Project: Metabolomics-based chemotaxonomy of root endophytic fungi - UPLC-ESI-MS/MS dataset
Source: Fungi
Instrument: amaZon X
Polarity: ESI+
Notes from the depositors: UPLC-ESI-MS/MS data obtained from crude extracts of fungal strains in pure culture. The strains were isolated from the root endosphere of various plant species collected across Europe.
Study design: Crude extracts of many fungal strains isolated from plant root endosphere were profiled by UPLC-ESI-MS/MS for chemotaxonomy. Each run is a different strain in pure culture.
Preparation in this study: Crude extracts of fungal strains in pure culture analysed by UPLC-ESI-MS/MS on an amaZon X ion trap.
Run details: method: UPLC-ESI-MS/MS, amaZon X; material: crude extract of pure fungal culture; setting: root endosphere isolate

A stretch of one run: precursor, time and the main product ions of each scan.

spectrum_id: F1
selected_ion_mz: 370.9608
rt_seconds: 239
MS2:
[133.065, 1000]
[177.059, 785]
[184.115, 102]
[196.053, 121]
[202.163, 456]
[203.046, 92]
[218.975, 107]
[221.086, 144]
[230.102, 124]
[233.162, 106]
[236.024, 108]
[237.083, 102]
[239.051, 168]
[240.994, 161]
[270.113, 678]
[271.164, 215]
[271.954, 158]
[278.993, 137]
[307.043, 274]
[308.875, 100]
[310.121, 119]
[324.037, 170]
[325.207, 111]
[326.036, 118]
[327.035, 196]
[334.973, 268]
[346.822, 153]
[347.968, 128]
[348.396, 121]
[351.054, 340]
[351.332, 152]
[351.843, 108]
[352.053, 182]
[353.107, 431]
[353.984, 245]
[355.968, 163]
//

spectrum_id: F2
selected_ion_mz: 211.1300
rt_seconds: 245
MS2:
[108.990, 268]
[113.085, 187]
[119.125, 291]
[123.048, 314]
[123.952, 263]
[125.053, 673]
[133.104, 198]
[135.053, 214]
[138.050, 697]
[141.085, 237]
[160.803, 188]
[163.050, 174]
[165.053, 334]
[166.084, 354]
[167.071, 178]
[175.084, 332]
[181.098, 1000]
[182.212, 256]
[183.023, 452]
[184.147, 234]
[191.044, 546]
[191.880, 284]
[192.918, 729]
[193.057, 180]
[193.997, 741]
//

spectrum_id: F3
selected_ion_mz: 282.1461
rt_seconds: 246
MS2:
[111.095, 124]
[135.084, 180]
[137.049, 151]
[149.012, 130]
[151.171, 145]
[159.090, 201]
[161.015, 323]
[163.023, 385]
[164.035, 183]
[174.029, 129]
[177.076, 441]
[178.086, 236]
[179.051, 575]
[179.984, 342]
[187.018, 517]
[191.043, 285]
[195.109, 151]
[202.009, 500]
[204.086, 169]
[205.041, 727]
[208.045, 347]
[220.028, 325]
[221.020, 211]
[221.978, 187]
[225.089, 116]
[231.058, 219]
[239.009, 225]
[245.105, 234]
[247.248, 1000]
[248.013, 192]
[249.036, 302]
[261.973, 317]
[263.061, 438]
[263.961, 139]
[264.158, 123]
[265.228, 684]
//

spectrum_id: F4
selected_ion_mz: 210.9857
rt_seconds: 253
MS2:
[107.990, 69]
[122.995, 84]
[134.021, 161]
[135.053, 68]
[139.053, 153]
[149.083, 220]
[150.114, 160]
[153.135, 367]
[155.126, 339]
[162.973, 77]
[163.180, 121]
[166.996, 357]
[168.938, 71]
[175.178, 154]
[177.027, 103]
[181.132, 247]
[183.213, 94]
[191.018, 1000]
[191.897, 166]
[192.771, 83]
[193.046, 481]
[206.959, 84]
//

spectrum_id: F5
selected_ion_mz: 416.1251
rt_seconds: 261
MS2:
[211.010, 32]
[271.017, 599]
[272.026, 54]
[296.067, 31]
[356.072, 1000]
[357.092, 108]
//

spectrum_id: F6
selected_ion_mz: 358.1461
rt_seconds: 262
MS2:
[100.058, 51]
[111.011, 535]
[112.028, 52]
[128.030, 151]
[129.045, 50]
[145.928, 40]
[153.016, 1000]
[202.052, 78]
[231.047, 32]
[256.067, 75]
[259.004, 49]
[288.113, 33]
[297.057, 37]
[298.119, 34]
[315.777, 58]
[316.106, 183]
[323.097, 36]
[326.055, 47]
[328.076, 31]
[338.016, 34]
[339.024, 34]
[341.039, 47]
//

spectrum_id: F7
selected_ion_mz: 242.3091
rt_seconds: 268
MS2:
[109.023, 165]
[115.928, 139]
[116.119, 264]
[117.020, 55]
[121.115, 374]
[124.022, 221]
[125.036, 324]
[135.128, 175]
[136.147, 277]
[139.955, 212]
[142.115, 130]
[149.022, 99]
[154.122, 835]
[166.083, 129]
[167.107, 562]
[174.990, 316]
[182.020, 45]
[183.085, 184]
[184.834, 184]
[185.212, 95]
[198.202, 197]
[198.959, 124]
[204.993, 346]
[210.147, 176]
[212.147, 78]
[212.991, 117]
[214.959, 177]
[221.959, 108]
[223.036, 323]
[224.030, 1000]
[224.936, 264]
[238.803, 179]
//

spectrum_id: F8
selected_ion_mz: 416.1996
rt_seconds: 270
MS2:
[133.053, 43]
[177.057, 43]
[202.153, 74]
[204.989, 44]
[210.971, 49]
[217.082, 43]
[228.004, 39]
[271.001, 297]
[271.983, 71]
[287.897, 33]
[296.072, 50]
[302.068, 37]
[326.977, 38]
[330.004, 36]
[353.804, 35]
[354.175, 35]
[355.111, 38]
[356.080, 1000]
[357.016, 199]
[358.077, 35]
[369.041, 32]
[370.046, 54]
[371.202, 238]
[372.099, 88]
[378.985, 90]
[380.122, 44]
[380.871, 44]
[381.105, 46]
[382.172, 49]
[388.017, 44]
[396.128, 73]
[397.115, 146]
[397.268, 40]
[398.028, 113]
[399.146, 416]
[400.139, 73]
//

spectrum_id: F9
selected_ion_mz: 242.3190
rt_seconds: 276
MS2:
[101.959, 103]
[110.016, 93]
[113.053, 93]
[122.062, 93]
[124.022, 138]
[128.950, 176]
[138.877, 88]
[139.928, 77]
[141.928, 89]
[151.092, 141]
[154.174, 133]
[154.928, 122]
[159.029, 97]
[167.164, 96]
[169.078, 338]
[176.835, 102]
[179.022, 78]
[181.049, 614]
[183.085, 583]
[187.928, 187]
[196.084, 101]
[196.927, 206]
[204.835, 149]
[205.068, 109]
[212.014, 149]
[220.879, 88]
[221.991, 171]
[223.056, 1000]
[224.160, 416]
[225.022, 103]
[225.248, 86]
[237.834, 119]
[240.124, 71]
//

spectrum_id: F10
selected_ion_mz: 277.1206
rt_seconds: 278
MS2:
[185.046, 55]
[191.040, 316]
[192.033, 35]
[203.035, 105]
[217.048, 300]
[218.096, 44]
[227.004, 118]
[231.047, 59]
[243.027, 63]
[245.051, 475]
[245.986, 56]
[249.042, 1000]
[250.068, 88]
[259.039, 710]
[260.053, 99]
//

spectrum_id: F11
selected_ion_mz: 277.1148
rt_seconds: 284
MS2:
[185.015, 89]
[191.019, 408]
[203.039, 93]
[217.068, 235]
[227.005, 117]
[230.986, 60]
[243.010, 81]
[245.019, 456]
[246.014, 59]
[249.037, 1000]
[250.092, 136]
[259.025, 605]
[259.998, 54]
//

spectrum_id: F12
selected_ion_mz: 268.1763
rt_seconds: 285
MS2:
[127.928, 60]
[136.063, 63]
[136.990, 67]
[138.997, 211]
[164.144, 90]
[169.069, 103]
[176.962, 61]
[182.960, 61]
[188.953, 117]
[193.043, 62]
[194.069, 78]
[195.066, 219]
[203.010, 64]
[205.025, 52]
[206.063, 58]
[207.106, 343]
[207.968, 141]
[208.222, 46]
[219.064, 127]
[220.219, 57]
[221.064, 104]
[225.060, 89]
[229.759, 51]
[231.116, 77]
[234.957, 87]
[236.031, 54]
[237.102, 1000]
[238.107, 74]
[239.058, 61]
[239.954, 146]
[248.122, 133]
[248.988, 676]
[249.243, 125]
[250.122, 111]
[251.014, 94]
[252.941, 68]
//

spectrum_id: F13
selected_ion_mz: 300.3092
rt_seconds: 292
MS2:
[123.091, 146]
[136.141, 33]
[140.111, 49]
[166.050, 51]
[167.056, 87]
[179.075, 41]
[183.045, 40]
[184.081, 1000]
[185.063, 62]
[224.197, 292]
[240.116, 92]
[268.153, 48]
[281.057, 36]
[282.144, 251]
[283.126, 34]
//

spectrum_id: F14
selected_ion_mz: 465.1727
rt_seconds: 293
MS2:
[153.018, 52]
[171.028, 62]
[199.114, 52]
[200.149, 80]
[217.036, 45]
[231.131, 59]
[280.102, 113]
[296.012, 63]
[303.053, 45]
[309.083, 51]
[312.945, 44]
[316.163, 45]
[348.177, 217]
[357.091, 46]
[366.193, 70]
[386.289, 56]
[402.906, 73]
[405.139, 45]
[416.098, 58]
[419.833, 61]
[422.112, 52]
[426.054, 42]
[427.131, 60]
[428.780, 56]
[429.162, 755]
[430.195, 156]
[431.118, 54]
[433.204, 80]
[435.985, 54]
[441.659, 47]
[444.076, 47]
[446.100, 74]
[447.178, 1000]
[448.163, 351]
[449.098, 130]
[462.988, 43]
//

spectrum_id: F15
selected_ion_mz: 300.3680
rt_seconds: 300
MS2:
[123.060, 116]
[124.033, 43]
[139.017, 267]
[140.109, 125]
[157.115, 55]
[158.143, 45]
[167.048, 159]
[168.993, 77]
[173.160, 55]
[174.128, 81]
[174.973, 51]
[179.065, 100]
[183.037, 133]
[184.114, 915]
[187.018, 63]
[197.231, 45]
[204.911, 49]
[215.009, 44]
[221.153, 118]
[222.127, 102]
[223.009, 338]
[223.192, 131]
[224.114, 272]
[224.271, 49]
[225.050, 101]
[239.159, 97]
[240.144, 144]
[255.053, 47]
[264.008, 59]
[265.021, 54]
[267.046, 1000]
[268.077, 241]
[280.096, 68]
[281.106, 245]
[282.133, 320]
[283.113, 217]
//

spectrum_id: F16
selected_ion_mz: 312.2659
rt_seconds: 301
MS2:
[115.043, 60]
[117.052, 280]
[121.015, 81]
[133.084, 59]
[137.022, 136]
[142.116, 46]
[142.975, 149]
[145.067, 948]
[146.101, 62]
[160.984, 64]
[161.994, 197]
[163.010, 44]
[175.056, 78]
[176.012, 166]
[177.016, 1000]
[178.091, 49]
[188.035, 402]
[189.028, 50]
[192.070, 127]
[203.127, 63]
[217.203, 82]
[218.029, 462]
[234.999, 64]
[265.008, 62]
[266.991, 127]
[268.012, 99]
[275.167, 42]
[278.101, 59]
[279.035, 70]
[280.132, 111]
[281.057, 55]
[292.141, 59]
[293.101, 154]
[294.030, 207]
[295.158, 65]
[296.947, 47]
//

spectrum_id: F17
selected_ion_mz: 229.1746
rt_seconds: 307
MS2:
[105.051, 43]
[114.022, 53]
[123.116, 219]
[125.146, 52]
[136.991, 111]
[141.145, 92]
[161.188, 149]
[167.021, 86]
[169.085, 171]
[179.991, 133]
[181.110, 567]
[186.899, 167]
[191.022, 70]
[192.928, 78]
[194.962, 280]
[195.127, 47]
[209.098, 1000]
[209.990, 48]
[216.989, 36]
[225.833, 50]
[226.802, 49]
//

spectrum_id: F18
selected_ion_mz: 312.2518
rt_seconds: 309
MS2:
[110.053, 169]
[123.834, 167]
[145.045, 609]
[154.057, 326]
[168.881, 190]
[170.006, 243]
[175.941, 234]
[176.938, 1000]
[177.077, 200]
[185.022, 221]
[188.038, 356]
[193.133, 385]
[195.054, 215]
[201.897, 221]
[212.976, 208]
[218.015, 187]
[222.997, 321]
[235.115, 246]
[250.053, 237]
[265.048, 294]
[266.129, 173]
[267.006, 207]
[269.114, 225]
[276.064, 208]
[276.809, 174]
[278.094, 410]
[279.032, 244]
[280.897, 176]
[283.941, 166]
[292.079, 855]
[293.024, 930]
[293.242, 189]
[294.120, 499]
[294.990, 833]
[304.084, 243]
[310.167, 387]
//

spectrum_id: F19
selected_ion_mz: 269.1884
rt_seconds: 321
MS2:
[111.083, 131]
[133.170, 31]
[138.972, 34]
[141.039, 378]
[163.070, 39]
[165.076, 219]
[167.018, 32]
[174.062, 49]
[175.008, 90]
[177.122, 49]
[179.030, 43]
[181.062, 62]
[189.046, 37]
[191.073, 69]
[193.060, 35]
[194.981, 49]
[201.097, 38]
[203.020, 34]
[205.062, 61]
[207.062, 656]
[208.123, 43]
[209.065, 598]
[210.021, 65]
[219.079, 218]
[220.048, 43]
[223.994, 51]
[225.086, 478]
[226.106, 32]
[233.060, 340]
[237.045, 66]
[249.101, 62]
[251.074, 1000]
[252.122, 95]
//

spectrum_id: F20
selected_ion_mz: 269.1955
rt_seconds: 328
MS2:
[111.126, 44]
[139.068, 60]
[141.010, 343]
[165.096, 108]
[167.089, 53]
[173.087, 40]
[174.051, 34]
[175.050, 71]
[177.130, 46]
[179.073, 118]
[181.069, 45]
[183.095, 38]
[185.055, 140]
[189.102, 36]
[191.110, 47]
[193.074, 45]
[205.067, 67]
[207.055, 476]
[208.046, 46]
[209.076, 489]
[219.083, 207]
[221.061, 39]
[223.116, 66]
[225.068, 304]
[226.041, 32]
[233.079, 348]
[233.987, 30]
[237.087, 43]
[247.043, 53]
[248.901, 42]
[249.105, 71]
[249.979, 31]
[251.069, 1000]
[252.031, 90]
//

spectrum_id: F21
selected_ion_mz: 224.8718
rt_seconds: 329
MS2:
[105.021, 101]
[107.022, 50]
[108.931, 79]
[110.053, 105]
[113.071, 252]
[123.084, 112]
[125.131, 39]
[135.052, 33]
[137.085, 512]
[139.051, 150]
[144.991, 110]
[146.993, 81]
[150.960, 42]
[165.117, 416]
[167.134, 378]
[172.989, 58]
[175.020, 130]
[175.959, 52]
[177.005, 73]
[179.082, 662]
[181.044, 684]
[183.062, 71]
[188.928, 41]
[191.035, 111]
[191.959, 125]
[192.896, 30]
[193.086, 75]
[195.100, 117]
[205.043, 1000]
[207.039, 864]
[207.200, 111]
[208.013, 41]
//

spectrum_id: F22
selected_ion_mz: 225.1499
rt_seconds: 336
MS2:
[119.097, 31]
[145.126, 35]
[147.082, 148]
[161.076, 35]
[165.035, 122]
[173.048, 71]
[177.001, 95]
[179.110, 267]
[181.023, 507]
[190.990, 142]
[192.022, 67]
[195.060, 60]
[205.007, 1000]
[206.098, 114]
[207.095, 142]
//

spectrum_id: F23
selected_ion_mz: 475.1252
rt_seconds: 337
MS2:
[167.204, 36]
[195.121, 560]
[196.120, 49]
[223.080, 1000]
[224.091, 146]
[251.079, 540]
[252.075, 65]
[381.004, 53]
[383.071, 30]
[408.052, 68]
[409.110, 30]
[409.926, 39]
[411.071, 36]
[425.013, 164]
[425.994, 58]
[427.006, 112]
[427.965, 35]
[439.152, 461]
[440.145, 109]
[455.229, 47]
[457.143, 965]
[458.133, 153]
//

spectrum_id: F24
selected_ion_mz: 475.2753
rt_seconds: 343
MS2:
[195.125, 422]
[196.048, 44]
[223.080, 811]
[224.114, 147]
[225.041, 33]
[242.925, 43]
[251.089, 272]
[252.098, 58]
[263.011, 36]
[265.058, 50]
[275.047, 1000]
[276.157, 36]
[296.970, 35]
[328.262, 41]
[368.146, 35]
[375.226, 47]
[384.008, 40]
[397.115, 33]
[400.205, 32]
[404.151, 32]
[417.158, 33]
[438.332, 41]
[439.180, 290]
[440.163, 144]
[443.136, 35]
[455.298, 63]
[456.209, 137]
[457.170, 702]
[457.861, 38]
[458.152, 179]
[459.269, 127]
//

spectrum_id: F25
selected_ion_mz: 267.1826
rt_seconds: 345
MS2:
[109.029, 72]
[133.081, 90]
[137.089, 72]
[139.008, 328]
[163.069, 76]
[165.002, 116]
[167.066, 344]
[175.075, 80]
[176.979, 104]
[179.097, 126]
[180.952, 284]
[181.105, 71]
[183.075, 126]
[187.056, 59]
[189.066, 133]
[194.975, 156]
[196.116, 70]
[203.071, 896]
[204.071, 114]
[205.014, 122]
[205.184, 60]
[206.081, 90]
[207.085, 609]
[209.048, 143]
[217.030, 102]
[219.039, 236]
[220.085, 142]
[221.095, 560]
[223.049, 143]
[224.072, 207]
[225.045, 1000]
[235.076, 90]
[237.073, 238]
[246.994, 501]
[247.989, 114]
[249.018, 547]
//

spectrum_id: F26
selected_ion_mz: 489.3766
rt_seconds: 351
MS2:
[180.966, 40]
[209.155, 290]
[237.080, 1000]
[238.080, 137]
[250.982, 45]
[265.087, 229]
[265.762, 40]
[267.121, 31]
[283.085, 33]
[453.198, 199]
[454.228, 67]
[471.157, 560]
[472.216, 130]
[473.197, 38]
//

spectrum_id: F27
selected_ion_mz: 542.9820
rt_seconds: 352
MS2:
[168.047, 33]
[192.989, 40]
[223.104, 44]
[252.988, 86]
[297.023, 33]
[318.899, 55]
[319.146, 34]
[319.986, 59]
[320.984, 152]
[322.082, 32]
[338.095, 186]
[339.076, 74]
[398.097, 1000]
[399.085, 209]
[441.287, 30]
[483.095, 309]
[484.138, 68]
[495.155, 40]
[497.988, 32]
[505.132, 70]
[506.011, 53]
[507.023, 31]
[508.072, 42]
[513.150, 49]
[523.138, 110]
[524.123, 106]
[525.109, 94]
[526.225, 74]
//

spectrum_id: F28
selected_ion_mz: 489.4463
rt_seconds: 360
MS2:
[194.083, 43]
[209.154, 31]
[223.031, 148]
[237.130, 172]
[250.062, 78]
[251.058, 1000]
[252.061, 568]
[253.012, 43]
[264.064, 64]
[265.046, 396]
[266.102, 83]
[453.141, 31]
[458.134, 313]
[459.151, 83]
[469.197, 33]
[471.150, 95]
[472.168, 65]
//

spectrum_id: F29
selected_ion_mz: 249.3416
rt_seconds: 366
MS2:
[119.089, 31]
[126.997, 116]
[139.001, 39]
[145.071, 73]
[147.072, 40]
[161.078, 54]
[165.089, 30]
[173.038, 309]
[175.111, 115]
[187.125, 63]
[189.065, 470]
[190.043, 93]
[203.056, 128]
[205.063, 179]
[206.057, 67]
[207.032, 405]
[217.037, 158]
[218.977, 56]
[221.031, 96]
[231.040, 1000]
[232.087, 35]
//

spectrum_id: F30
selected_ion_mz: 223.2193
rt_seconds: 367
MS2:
[107.085, 41]
[119.020, 83]
[129.084, 36]
[134.966, 46]
[147.034, 54]
[153.116, 107]
[161.119, 38]
[163.001, 35]
[165.063, 69]
[177.091, 63]
[178.080, 77]
[179.117, 185]
[180.020, 37]
[181.033, 1000]
[188.958, 112]
[190.962, 145]
[192.992, 102]
[197.928, 44]
[203.040, 350]
[205.013, 384]
[211.053, 70]
//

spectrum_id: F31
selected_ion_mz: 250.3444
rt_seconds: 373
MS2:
[105.084, 33]
[127.087, 100]
[129.077, 33]
[139.047, 1000]
[140.001, 58]
[143.050, 36]
[145.070, 84]
[147.032, 127]
[155.053, 52]
[157.053, 42]
[161.021, 145]
[162.049, 89]
[162.991, 54]
[173.022, 311]
[175.113, 84]
[177.212, 243]
[187.010, 44]
[188.999, 154]
[189.143, 46]
[191.020, 81]
[192.989, 57]
[198.991, 39]
[203.082, 96]
[204.115, 57]
[205.064, 232]
[207.036, 57]
[208.959, 51]
[215.897, 42]
[217.017, 201]
[219.063, 42]
[221.101, 899]
[222.003, 61]
[231.100, 351]
[231.923, 43]
[232.121, 81]
[233.096, 728]
//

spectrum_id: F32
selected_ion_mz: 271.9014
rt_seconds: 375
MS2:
[106.084, 143]
[142.029, 237]
[151.178, 254]
[157.947, 116]
[161.069, 169]
[183.009, 94]
[193.181, 134]
[197.116, 139]
[198.022, 102]
[202.124, 168]
[208.960, 95]
[211.162, 142]
[215.026, 120]
[216.929, 132]
[220.084, 148]
[222.990, 108]
[223.899, 151]
[225.089, 408]
[226.242, 122]
[226.862, 114]
[229.133, 142]
[234.140, 120]
[242.098, 161]
[243.053, 136]
[251.847, 394]
[252.129, 1000]
[253.071, 770]
[254.035, 172]
//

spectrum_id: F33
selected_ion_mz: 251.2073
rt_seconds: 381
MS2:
[109.084, 55]
[111.137, 138]
[121.018, 51]
[131.048, 82]
[135.115, 79]
[137.086, 52]
[139.042, 1000]
[140.119, 77]
[141.025, 52]
[145.106, 194]
[149.090, 94]
[151.055, 65]
[153.113, 42]
[154.970, 46]
[157.010, 79]
[159.073, 103]
[161.040, 129]
[163.074, 112]
[167.041, 717]
[168.046, 861]
[169.120, 124]
[173.077, 93]
[174.056, 39]
[177.076, 86]
[178.104, 50]
[190.092, 84]
[191.035, 115]
[191.968, 42]
[193.034, 224]
[195.039, 60]
[200.965, 40]
[205.077, 335]
[206.950, 70]
[208.086, 168]
[209.076, 959]
[233.035, 600]
//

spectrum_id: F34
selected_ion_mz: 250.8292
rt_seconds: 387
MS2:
[127.066, 183]
[137.065, 63]
[139.044, 202]
[145.073, 172]
[146.129, 50]
[147.035, 125]
[161.065, 151]
[165.045, 51]
[167.004, 69]
[168.084, 76]
[171.073, 69]
[172.088, 59]
[173.089, 348]
[175.080, 234]
[176.007, 52]
[177.136, 47]
[179.132, 89]
[187.053, 139]
[188.089, 53]
[189.027, 640]
[190.076, 178]
[191.124, 60]
[193.067, 94]
[199.060, 66]
[203.032, 254]
[205.103, 196]
[206.074, 144]
[207.066, 576]
[208.028, 130]
[209.030, 81]
[217.041, 183]
[219.086, 179]
[221.104, 86]
[231.040, 1000]
[232.056, 136]
[233.046, 245]
//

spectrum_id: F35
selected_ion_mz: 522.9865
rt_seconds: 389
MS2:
[251.058, 42]
[271.021, 1000]
[272.042, 204]
[273.079, 573]
[274.065, 101]
[275.086, 159]
[284.071, 41]
[296.119, 45]
[458.135, 36]
[476.243, 35]
[477.119, 30]
[485.191, 48]
[486.183, 32]
[487.302, 40]
[490.121, 32]
[503.167, 138]
[503.915, 56]
[504.165, 81]
[505.173, 92]
[506.164, 70]
//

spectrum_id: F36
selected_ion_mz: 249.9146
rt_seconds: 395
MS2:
[105.085, 103]
[111.076, 141]
[126.165, 109]
[127.039, 108]
[136.022, 93]
[136.990, 84]
[139.018, 102]
[145.088, 144]
[147.129, 155]
[150.968, 107]
[153.145, 90]
[158.115, 69]
[159.007, 98]
[161.110, 253]
[162.042, 86]
[173.077, 417]
[174.147, 77]
[175.138, 200]
[182.041, 71]
[189.057, 765]
[190.071, 272]
[192.928, 83]
[194.037, 126]
[199.047, 181]
[201.173, 182]
[203.009, 366]
[204.102, 118]
[205.054, 323]
[207.013, 632]
[217.051, 258]
[219.014, 74]
[221.072, 153]
[231.080, 1000]
[232.099, 119]
[233.126, 143]
[235.022, 69]
//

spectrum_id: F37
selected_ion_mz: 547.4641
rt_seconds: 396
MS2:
[232.923, 113]
[234.913, 34]
[292.958, 69]
[295.005, 36]
[359.999, 207]
[361.021, 49]
[361.963, 91]
[420.022, 1000]
[421.025, 167]
[421.988, 378]
[460.030, 69]
[462.004, 64]
//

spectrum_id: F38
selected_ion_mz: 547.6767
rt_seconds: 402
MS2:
[232.962, 66]
[234.933, 34]
[292.922, 67]
[299.939, 34]
[359.984, 245]
[362.048, 79]
[419.987, 1000]
[421.001, 144]
[422.003, 433]
[460.047, 95]
[462.004, 42]
//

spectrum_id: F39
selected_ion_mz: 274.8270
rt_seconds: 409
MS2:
[105.132, 57]
[153.032, 33]
[155.145, 33]
[169.147, 36]
[177.107, 38]
[197.045, 50]
[199.062, 215]
[203.083, 46]
[204.958, 61]
[212.050, 39]
[216.125, 34]
[227.007, 52]
[227.846, 96]
[228.160, 32]
[233.044, 85]
[237.170, 43]
[242.987, 1000]
[245.051, 112]
[255.109, 70]
[256.106, 130]
[256.986, 242]
[257.261, 154]
[262.990, 30]
[273.078, 78]
//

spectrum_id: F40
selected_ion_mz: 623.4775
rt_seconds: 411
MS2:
[230.136, 398]
[297.045, 306]
[297.310, 236]
[325.048, 485]
[350.946, 197]
[355.008, 338]
[356.021, 541]
[366.206, 199]
[373.157, 221]
[393.075, 380]
[451.065, 228]
[459.828, 208]
[462.186, 532]
[462.946, 204]
[479.159, 616]
[480.154, 345]
[488.112, 881]
[508.288, 212]
[558.924, 205]
[560.080, 225]
[561.107, 312]
[562.018, 267]
[563.056, 401]
[578.079, 234]
[579.127, 358]
[586.190, 393]
[587.757, 234]
[588.114, 397]
[590.953, 324]
[596.156, 272]
[602.656, 278]
[603.993, 825]
[604.266, 307]
[605.148, 1000]
[606.125, 481]
[607.035, 289]
//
